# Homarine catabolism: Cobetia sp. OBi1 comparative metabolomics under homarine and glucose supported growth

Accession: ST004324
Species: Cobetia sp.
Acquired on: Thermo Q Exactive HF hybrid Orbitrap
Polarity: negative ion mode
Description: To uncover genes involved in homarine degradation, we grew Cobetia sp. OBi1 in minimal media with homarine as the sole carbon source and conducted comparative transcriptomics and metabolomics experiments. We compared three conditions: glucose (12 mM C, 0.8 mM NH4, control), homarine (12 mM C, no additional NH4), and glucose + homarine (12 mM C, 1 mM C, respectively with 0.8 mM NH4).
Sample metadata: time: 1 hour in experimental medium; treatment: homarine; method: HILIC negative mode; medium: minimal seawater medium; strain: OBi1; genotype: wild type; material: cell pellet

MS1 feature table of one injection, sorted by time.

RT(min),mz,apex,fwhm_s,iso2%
9.06,114.055,3.5e4,17,-
9.06,121.040,3.4e4,7,-
9.06,187.061,3.2e4,15,-
9.06,146.071,2.9e4,7,-
9.08,251.077,1.2e5,14,-
9.08,130.040,9.7e4,9,-
9.08,89.013,3.0e4,8,-
9.10,96.950,6.4e4,27,-
9.10,121.099,5.8e4,14,-
9.10,175.062,3.9e4,9,-
9.10,149.046,3.4e4,13,-
9.11,121.051,8.7e4,10,-
9.11,414.088,5.3e4,15,-
9.11,96.055,4.1e4,5,-
9.11,419.073,3.6e4,18,-
9.11,144.056,3.1e4,8,-
9.13,288.073,9.6e4,14,-
9.13,417.076,5.2e4,17,-
9.13,234.921,3.9e4,43,-
9.13,641.310,3.6e4,26,-
9.13,138.066,3.3e4,9,-
9.14,155.026,5.8e4,13,-
9.16,61.998,5.8e4,13,-
9.17,187.097,1.0e5,15,-
9.17,150.041,7.4e4,14,-
9.17,412.091,7.3e4,14,-
9.17,61.027,3.3e4,17,-
9.21,322.049,6.7e4,14,-
9.21,247.061,4.1e4,47,-
9.21,179.055,4.0e4,25,-
9.22,89.968,2.1e5,14,-
9.22,286.072,5.3e4,14,-
9.22,216.088,3.9e4,16,-
9.24,123.948,1.2e5,12,-
9.25,677.286,6.3e4,15,-
9.25,183.999,3.1e4,15,-
9.25,98.984,3.1e4,58,-
9.27,84.027,3.1e4,20,-
9.30,146.024,3.2e4,8,-
9.32,180.066,7.4e4,28,-
